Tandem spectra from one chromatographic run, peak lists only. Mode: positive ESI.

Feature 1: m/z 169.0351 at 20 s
strong (>30%): 141.0321 152.0004
medium (5-30%): 53.0126 55.0261 69.0052 70.0376 96.0136 98.0298 108.9190 124.0098 126.0226 151.0147
weak (<5%): 79.0487 90.9112 123.0759

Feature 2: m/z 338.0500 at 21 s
strong (>30%): 177.0428 179.0404
medium (5-30%): 71.0387 88.0646 232.0435 285.0466
weak (<5%): 73.0352 90.0610 105.0908 230.0468

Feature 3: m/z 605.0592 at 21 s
strong (>30%): 177.0431 285.0487 336.0514 338.0493 340.0475 391.0526 444.0546 446.0514 499.0588
medium (5-30%): 179.0416 232.0404 283.0493 287.0442 337.0506 339.0491 389.0573 390.0509 392.0541 393.0471 442.0663 443.0611 445.0535 470.5605 471.5551 497.0613 498.0566 525.5571 552.0620

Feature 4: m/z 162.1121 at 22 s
strong (>30%): 60.0788 85.0249 102.0854 103.0332
medium (5-30%): 57.0316 58.0653 59.0674 120.9591
weak (<5%): 120.9700

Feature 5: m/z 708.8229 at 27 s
strong (>30%): 234.9161 316.9188 332.8895 414.8952 512.8710 610.8422 708.8250
medium (5-30%): 136.9398 218.9426 430.8650 512.9286 528.8434 610.9180

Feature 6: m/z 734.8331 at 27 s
strong (>30%): 292.8757 456.8730 472.8565 554.8535 636.8505 734.8328
medium (5-30%): 112.8959 136.9410 234.9164 276.8994 300.9430 308.8450 316.9248 332.8900 374.8901 440.8979 456.8910 480.9257 496.8918 538.7112 538.8210 538.8876 562.7607 570.8119 570.8428 578.9036 594.8705 652.8361

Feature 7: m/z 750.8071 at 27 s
strong (>30%): 292.8740 472.8540 554.8495 570.8273 652.8254 750.8077
medium (5-30%): 112.8965 136.9406 218.9395 234.9139 300.9433 308.8498 316.9211 332.8975 374.8705 374.9575 390.8494 398.9153 414.8961 456.8760 488.8274 496.8966 554.6859 554.9235 578.9149 586.8033 594.8703 652.8695

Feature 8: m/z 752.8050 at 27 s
strong (>30%): 292.8751 294.8714 392.9052 474.8513 572.8283 654.8199 752.8067
medium (5-30%): 136.9405 234.9180 278.8900 294.9296 300.9498 310.8486 316.9201 318.9196 376.9279 392.8471 458.8653 472.8559 490.8262 554.8525 556.8441 556.8748 556.9164 570.8302 572.8713 588.8062 654.8490

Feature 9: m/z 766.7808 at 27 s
strong (>30%): 292.8740 308.8491 316.9216 472.8481 488.8275 570.8276 586.8030 668.8019 766.7792
medium (5-30%): 112.8964 136.9389 218.9403 234.9150 294.8728 300.9485 332.8965 374.8782 374.9348 414.8987 496.9036 504.8016 512.8691 570.8795 594.8920 602.7702 668.8536 668.8723 684.8625

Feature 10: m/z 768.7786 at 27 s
strong (>30%): 234.9135 292.8699 294.8752 310.8537 316.9189 392.8452 392.9038 472.8533 474.8560 488.8194 490.8219 572.8263 572.8771 588.8005 670.7974 708.7455
medium (5-30%): 136.9375 236.9148 294.9281 300.9400 308.8539 332.8893 340.8808 414.8914 488.8386 588.8510 670.8353 670.8947

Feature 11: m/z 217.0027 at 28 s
strong (>30%): 217.0056
medium (5-30%): 56.0516 102.0559 143.0804 171.0771 189.0873
weak (<5%): 58.0654 85.0733 90.0530 157.0183

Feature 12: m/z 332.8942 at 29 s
strong (>30%): 136.9400 234.9169
medium (5-30%): 332.8931

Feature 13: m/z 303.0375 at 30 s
strong (>30%): 136.9394 221.0334 303.0366
medium (5-30%): 183.0680
weak (<5%): 138.9368 205.0576

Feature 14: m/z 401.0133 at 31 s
strong (>30%): 136.9401 219.0173 221.0340 303.0365 401.0152
medium (5-30%): 160.9034 176.8776 218.9422 302.9409 319.0106 383.9688
weak (<5%): 138.9345 220.9398 234.9138 281.0500

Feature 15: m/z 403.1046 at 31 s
strong (>30%): 221.0336 403.1037
medium (5-30%): 138.9365 223.0341 305.0421 359.0087
weak (<5%): 136.9406 303.0286 303.0454 305.0296 321.0060

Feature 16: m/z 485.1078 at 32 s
strong (>30%): 221.0329 387.1289 485.1037
medium (5-30%): 136.9410 138.9378 160.9025 176.8776 223.0276 303.0348 319.0060 365.1351 387.0387 403.0083 403.0986 425.1246 425.1501
weak (<5%): 205.0573 219.0191 300.9533 303.0663 340.8713 385.0328 387.0974 409.1612 424.9600 446.9202

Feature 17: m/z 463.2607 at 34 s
strong (>30%): 376.2580 463.2673
medium (5-30%): 88.0767
weak (<5%): 293.1820 403.1566

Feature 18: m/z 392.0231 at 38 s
strong (>30%): 288.0609 332.0467 375.2598 376.2644
medium (5-30%): 85.0305 119.0886 195.0387 208.0424 225.0572 226.0533 269.0424 270.0462 331.0402
weak (<5%): 81.0669 144.1011 167.0368 287.0493

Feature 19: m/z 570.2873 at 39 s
strong (>30%): 195.0353 570.2869
medium (5-30%): 116.9667
weak (<5%): 134.9812

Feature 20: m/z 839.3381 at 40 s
strong (>30%): 453.1645
medium (5-30%): 425.1348 839.3398

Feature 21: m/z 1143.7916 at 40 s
strong (>30%): 376.2586 393.2855 768.5360
medium (5-30%): 751.5095 1143.7876

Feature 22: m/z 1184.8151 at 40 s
strong (>30%): 434.3113
medium (5-30%): 809.5545 1184.8071
weak (<5%): 376.2547

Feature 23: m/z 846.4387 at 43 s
strong (>30%): 415.2101 432.2387
medium (5-30%): 119.0860 281.1377 846.4388
weak (<5%): 135.0810

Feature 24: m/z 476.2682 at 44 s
strong (>30%): 377.2636
medium (5-30%): 100.1131 376.2608
weak (<5%): 59.0636 101.1135 281.2455 415.2064

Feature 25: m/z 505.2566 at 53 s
strong (>30%): 505.2588
medium (5-30%): 59.0629 337.0276 393.0836 447.2050 449.1546
weak (<5%): 175.0129 189.1633 195.0350 227.1224 283.1843 283.2001 296.9908 317.2084 340.9784 383.9695 384.9615 384.9787 393.1020 402.9871 408.3383 444.9860 449.1304 449.1387 456.8601 460.9432 470.3477 487.3487

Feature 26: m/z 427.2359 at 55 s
strong (>30%): 59.0627 427.2335
weak (<5%): 133.0852 195.0372 207.1157 215.1909 232.9894 323.0278 324.3175 344.9771 363.3203 373.3038 390.9843 391.3231 391.3417 410.2203 410.3138 410.3340

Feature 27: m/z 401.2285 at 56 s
strong (>30%): 59.0628 356.1701
medium (5-30%): 131.9903 177.9998
weak (<5%): 123.1162 312.1755

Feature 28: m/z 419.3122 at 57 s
strong (>30%): 239.1336 419.3118
medium (5-30%): 57.0793 149.0233 257.1421 275.1621 293.1758 298.9458 299.1497 337.1154 359.1869 363.1635 363.1797 401.3065 401.3257 401.3370
weak (<5%): 59.0653 85.1022 98.9746 111.0966 195.0379 216.9481 284.0221 299.1741 317.1720 317.2486 359.1711 384.2848

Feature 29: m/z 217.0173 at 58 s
strong (>30%): 217.0195
medium (5-30%): 98.9755 158.0118
weak (<5%): 129.0740 155.0764 173.0821 175.9871

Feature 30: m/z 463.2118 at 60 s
strong (>30%): 463.2113
medium (5-30%): 59.0624 381.1168 402.9562 445.3388
weak (<5%): 223.0596 376.2617 380.9584 403.1475 409.3102

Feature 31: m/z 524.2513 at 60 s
strong (>30%): 395.1021 451.1643
medium (5-30%): 331.1293 377.0920 524.2548
weak (<5%): 387.1896 394.0925 507.2380

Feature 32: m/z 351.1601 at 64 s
strong (>30%): 193.0642 277.0852
medium (5-30%): 133.0300 149.0267 231.0805 232.9956 233.0638 249.0959 259.0755 293.0117 351.1572
weak (<5%): 146.8744 202.0733 203.0908 235.0717 295.0894 333.2404

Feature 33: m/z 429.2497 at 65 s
strong (>30%): 59.0631 369.0036 371.0550 383.3361 429.2516
medium (5-30%): 133.1022 268.2632 306.9429 371.3194
weak (<5%): 195.0324 195.0502 211.1612 365.3333

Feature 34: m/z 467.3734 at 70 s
strong (>30%): 431.3465 449.3606 467.3690
medium (5-30%): 195.0350 291.2405 319.2273 319.2666 389.3414 395.3260 403.3521 413.3356 413.3542 431.3728
weak (<5%): 69.0704 81.0717 83.0873 123.1172 131.0860 133.1063 149.0961 195.1497 201.1643 257.2244 265.2136 273.2134 281.2401 315.2307 337.2345

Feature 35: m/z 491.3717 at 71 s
strong (>30%): 431.2403 473.3738 474.3361
medium (5-30%): 59.0635 104.1081 173.1348 184.0722 195.0314 195.1197 195.1349 263.1353 323.1062 367.2388 368.9937 369.0022 371.2396 377.3279 387.2606 394.3388 431.2661 432.2217 435.2143 455.3455 455.3681 473.3539
weak (<5%): 257.1961 267.0393

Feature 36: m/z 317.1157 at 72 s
strong (>30%): 256.9658 317.1142
medium (5-30%): 254.2468 264.2359 274.9718 282.2541 300.2677
weak (<5%): 98.9769 122.1155 189.1637 214.9574 222.2271

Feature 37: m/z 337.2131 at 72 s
strong (>30%): 59.0629
medium (5-30%): 277.0346 279.0909 295.0366 337.2106

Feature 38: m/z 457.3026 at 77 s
strong (>30%): 59.0632 457.3055
medium (5-30%): 105.1128 173.0931 301.2993 337.2029 396.9926 403.3651 404.3258 440.2892

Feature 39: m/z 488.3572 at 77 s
strong (>30%): 471.3307 488.3535
medium (5-30%): 89.0631 233.1968 277.2186 359.2073 417.3726 435.3932
weak (<5%): 121.0616 133.0848 147.0781 177.1049 389.3676

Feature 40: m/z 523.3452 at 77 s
strong (>30%): 523.3423
medium (5-30%): 184.0722 185.0786 186.0753 187.0835
weak (<5%): 59.0619 60.0841 86.0963 104.1038 268.2579 329.3159 443.3386 505.3327

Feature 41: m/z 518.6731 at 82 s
strong (>30%): 184.0736
medium (5-30%): 86.0963 104.1047 301.2552 473.2003 483.2945 483.3852 500.2969
weak (<5%): 125.0027

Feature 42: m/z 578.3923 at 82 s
strong (>30%): 520.3390
medium (5-30%): 184.0735 502.3291 578.3924

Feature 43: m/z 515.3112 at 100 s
strong (>30%): 515.3130
medium (5-30%): 104.1082 478.3301 485.7785
weak (<5%): 86.0983 136.9328 162.9474 184.0741 192.9602 222.0166 236.9931 240.0974 295.1980 313.2732 316.9445 359.1795 419.1804 419.2545 431.1860 431.2118 449.2056 475.2115 476.7760 478.2504 478.2827 496.3416 497.3515 513.6548

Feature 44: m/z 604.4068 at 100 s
strong (>30%): 546.3550
medium (5-30%): 184.0734 528.3401

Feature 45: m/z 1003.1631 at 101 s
strong (>30%): 1003.1599
medium (5-30%): 496.3395 991.6714 992.6738
weak (<5%): 104.1075 313.2826 459.2511 478.3284 497.3536 510.3413 510.3696 511.3558 518.3199 519.3352 755.4904 911.5628 999.9469

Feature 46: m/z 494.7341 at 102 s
strong (>30%): 104.1089 117.0054 184.0703 228.9996 229.0096 431.1845 435.1660 435.1750 458.3671 459.3452 476.3573 477.2079 477.2260
medium (5-30%): 183.0398 300.2971 379.1055 431.2065 431.3471 436.1795 449.2109 450.1943 450.2181 477.3528 478.3323
weak (<5%): 86.0966 195.0406

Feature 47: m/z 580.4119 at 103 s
strong (>30%): 184.0733 522.3539
weak (<5%): 504.3448

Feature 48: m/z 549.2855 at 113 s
strong (>30%): 549.2876
medium (5-30%): 59.0625 184.0730
weak (<5%): 104.1098 162.9498 183.0431 185.0755 195.0337 228.9975 355.2783 417.3788 435.1612 485.2508 490.2386 491.2345 493.2303 513.3061 547.5471

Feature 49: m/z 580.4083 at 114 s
strong (>30%): 522.3552
medium (5-30%): 184.0733 504.3451 580.4069

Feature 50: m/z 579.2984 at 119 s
strong (>30%): 579.2960
medium (5-30%): 59.0627 519.2486
weak (<5%): 104.1078 195.0352 229.0010 259.0174 325.2099 337.2058 355.2165 385.2901 391.0077 409.1162 435.1696 436.1726 458.2071 465.1815 476.2296 480.3417 521.2480 521.3394 521.4198 523.2385 561.3774 561.4849

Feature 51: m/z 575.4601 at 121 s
strong (>30%): 575.4654
medium (5-30%): 59.0624 279.2331 539.4405 557.4551
weak (<5%): 81.0732 121.0978 139.1105 185.1101 195.0388 305.2463 381.2505 387.3179 403.3544 421.3269 425.3320 435.3560 441.3663 443.7237 447.3447 451.3492 461.3686 515.1287 515.2441 532.3224 533.3421 539.4581 573.5015

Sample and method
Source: Homo sapiens
Clinical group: bipolar disorder (type I)
Material: fasted plasma
Method: positive mode QTOF
Study: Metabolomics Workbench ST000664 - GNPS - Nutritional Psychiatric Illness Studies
